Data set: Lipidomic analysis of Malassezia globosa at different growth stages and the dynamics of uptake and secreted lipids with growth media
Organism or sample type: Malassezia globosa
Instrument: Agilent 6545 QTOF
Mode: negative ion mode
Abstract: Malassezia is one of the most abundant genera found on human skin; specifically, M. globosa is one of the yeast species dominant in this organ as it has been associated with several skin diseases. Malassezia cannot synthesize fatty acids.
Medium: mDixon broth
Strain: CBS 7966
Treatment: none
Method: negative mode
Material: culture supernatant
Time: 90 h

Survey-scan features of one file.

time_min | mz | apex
2.05 | 467.303 | 1.1e4
2.05 | 434.297 | 4.5e3
2.05 | 139.007 | 3.2e3
2.06 | 325.185 | 3.2e4
2.06 | 311.170 | 3.1e4
2.06 | 265.149 | 7.6e3
2.06 | 703.463 | 6.8e3
2.06 | 717.479 | 6.5e3
2.06 | 731.494 | 4.3e3
2.06 | 518.350 | 4.2e3
2.06 | 293.180 | 5.8e3
2.06 | 297.154 | 5.0e3
2.07 | 852.599 | 4.4e3
2.07 | 421.228 | 3.5e3
2.07 | 337.207 | 3.4e3
2.08 | 343.286 | 3.3e3
2.10 | 460.308 | 7.5e3
2.11 | 430.297 | 8.9e3
2.12 | 315.255 | 9.9e3
2.20 | 284.224 | 5.0e3
2.22 | 334.240 | 1.7e4
2.24 | 358.240 | 5.3e3
2.28 | 353.202 | 3.2e3
2.37 | 134.865 | 1.1e4
2.39 | 136.862 | 4.7e3
2.47 | 123.902 | 3.6e3
2.52 | 293.180 | 6.8e3
2.55 | 310.240 | 9.2e3
2.57 | 591.356 | 1.4e4
2.75 | 132.868 | 1.1e4
2.80 | 465.287 | 6.0e3
2.87 | 839.570 | 3.2e3
2.88 | 419.282 | 9.5e4
2.88 | 298.240 | 5.9e3
3.03 | 336.256 | 5.0e4
3.04 | 360.256 | 8.1e3
3.18 | 1034.991 | 1.8e4
3.29 | 297.244 | 5.1e3
3.30 | 324.256 | 5.3e3
3.31 | 386.271 | 5.7e3
3.34 | 337.207 | 3.4e3
3.47 | 1033.988 | 8.3e4
3.56 | 336.256 | 3.4e3
3.59 | 435.313 | 3.3e3
3.67 | 170.833 | 3.9e3
3.75 | 312.256 | 1.8e5
3.75 | 375.251 | 3.8e3
3.75 | 400.270 | 3.3e3
3.75 | 112.986 | 1.2e4
3.75 | 625.519 | 8.7e3
3.77 | 119.036 | 4.3e3
3.90 | 968.006 | 4.1e3
4.11 | 271.229 | 1.8e4
4.25 | 338.272 | 1.3e5
4.25 | 677.550 | 3.7e3
4.44 | 326.271 | 4.9e3
4.46 | 338.271 | 6.9e3
4.48 | 271.228 | 7.0e3
4.58 | 838.585 | 3.4e3
4.62 | 369.245 | 3.4e3
4.69 | 297.245 | 7.9e3
4.78 | 326.271 | 5.5e3
4.78 | 838.585 | 4.2e3
4.97 | 1033.988 | 8.4e4
4.99 | 352.287 | 3.5e3
5.08 | 297.245 | 6.6e3
5.27 | 797.559 | 6.3e3
5.30 | 301.218 | 6.4e3
5.50 | 277.218 | 4.3e3
5.92 | 340.287 | 6.6e4
5.94 | 401.293 | 4.8e3
6.02 | 445.319 | 7.3e3
6.07 | 489.345 | 8.7e3
6.09 | 533.372 | 8.2e3
6.10 | 504.205 | 6.1e3
6.10 | 165.979 | 1.1e4
6.10 | 577.398 | 7.1e3
6.11 | 621.424 | 6.4e3
6.11 | 665.450 | 4.4e3
6.13 | 339.235 | 1.0e5
6.20 | 327.234 | 7.0e3
6.22 | 253.218 | 8.0e3
6.27 | 299.261 | 7.6e3
6.32 | 203.016 | 3.9e3
6.37 | 202.019 | 3.5e3
6.41 | 429.268 | 4.8e3
6.43 | 325.186 | 8.9e3
6.44 | 339.201 | 6.8e3
6.44 | 311.170 | 5.2e3
6.48 | 303.234 | 2.3e4
6.56 | 299.260 | 4.2e3
6.57 | 822.591 | 6.5e3
6.61 | 443.266 | 7.6e3
6.61 | 444.281 | 5.4e3
6.61 | 428.272 | 1.5e4
6.61 | 470.281 | 1.4e4
6.61 | 368.319 | 8.0e3
6.61 | 443.281 | 6.1e3
6.61 | 501.271 | 4.9e3
6.61 | 415.270 | 4.1e3
6.61 | 371.263 | 3.9e3
6.62 | 429.269 | 6.2e4
6.62 | 667.536 | 4.8e4
6.62 | 471.278 | 1.8e4
6.62 | 666.539 | 1.2e4
6.62 | 469.285 | 4.8e3
6.62 | 515.271 | 4.4e3
6.62 | 739.539 | 3.4e3
6.62 | 445.280 | 8.2e3
6.62 | 442.269 | 4.2e3
6.62 | 442.285 | 3.3e3
6.63 | 1033.988 | 8.1e4
6.66 | 339.201 | 4.7e3
6.66 | 293.179 | 3.3e3
6.66 | 279.234 | 9.9e4
6.66 | 439.251 | 3.2e3
6.67 | 325.185 | 6.7e3
6.67 | 311.170 | 3.3e3
6.71 | 329.250 | 7.8e3
6.79 | 130.017 | 4.8e3
6.84 | 205.014 | 5.0e3
6.90 | 781.564 | 5.6e3
6.91 | 158.012 | 9.1e3
6.91 | 131.014 | 6.4e3
6.93 | 157.015 | 3.6e3
7.00 | 781.564 | 9.4e3
7.04 | 305.250 | 3.8e3
7.06 | 130.996 | 5.2e3
7.09 | 487.310 | 3.6e3
7.11 | 204.018 | 4.1e3
7.13 | 175.003 | 3.2e3
7.15 | 203.016 | 4.4e3
7.17 | 283.265 | 3.3e3
7.19 | 159.009 | 1.3e4
7.26 | 202.019 | 4.3e3
7.30 | 459.293 | 7.5e3
7.32 | 305.250 | 7.7e3
7.32 | 382.335 | 5.1e3
7.32 | 293.179 | 8.5e3
7.32 | 257.240 | 4.9e3
7.32 | 337.206 | 4.6e3
7.33 | 297.154 | 4.2e3
7.33 | 421.228 | 3.6e3
7.33 | 583.477 | 3.2e3
7.33 | 624.489 | 3.2e3
7.33 | 325.185 | 2.3e4
7.33 | 339.201 | 2.0e4
7.33 | 311.170 | 1.8e4
7.33 | 415.251 | 1.5e4
7.33 | 414.254 | 1.1e4
7.33 | 387.239 | 8.8e3
7.33 | 437.311 | 6.6e3
7.33 | 625.487 | 5.9e3
7.33 | 597.475 | 5.4e3
7.33 | 409.280 | 5.2e3
7.33 | 265.148 | 5.0e3
7.33 | 386.241 | 4.1e3
7.33 | 373.242 | 3.9e3
7.33 | 381.233 | 3.4e3
7.34 | 255.234 | 2.6e5
7.34 | 511.475 | 6.2e3
7.34 | 323.222 | 3.7e3
7.34 | 423.295 | 5.3e3
7.42 | 131.014 | 6.6e3
7.42 | 130.017 | 4.7e3
7.43 | 159.008 | 1.1e4
7.44 | 158.012 | 8.9e3
7.44 | 205.014 | 4.6e3
7.44 | 203.016 | 3.2e3
7.46 | 487.310 | 4.1e3
7.46 | 202.019 | 3.9e3
7.46 | 204.018 | 3.3e3
7.47 | 130.996 | 4.3e3
7.52 | 313.079 | 4.8e3
7.54 | 423.295 | 4.4e3
7.54 | 745.612 | 4.4e3
7.54 | 265.149 | 4.3e3
7.54 | 349.238 | 3.7e3
7.54 | 635.509 | 3.6e3
7.54 | 281.250 | 4.4e5
7.54 | 325.185 | 2.4e4
7.54 | 339.201 | 1.9e4
7.54 | 311.170 | 1.7e4
7.54 | 441.267 | 1.5e4
7.54 | 563.507 | 1.2e4
7.54 | 440.270 | 1.0e4
7.54 | 293.179 | 8.7e3
7.54 | 451.327 | 7.7e3
7.54 | 413.254 | 6.9e3
7.54 | 437.311 | 5.5e3
7.54 | 677.520 | 4.8e3
7.54 | 649.506 | 4.2e3
7.54 | 484.277 | 3.9e3
7.54 | 412.258 | 3.7e3
7.54 | 297.154 | 3.5e3
7.54 | 871.760 | 3.2e3
7.55 | 409.280 | 3.8e3
7.55 | 485.275 | 3.7e3
7.55 | 337.207 | 3.6e3
7.55 | 327.255 | 3.2e3
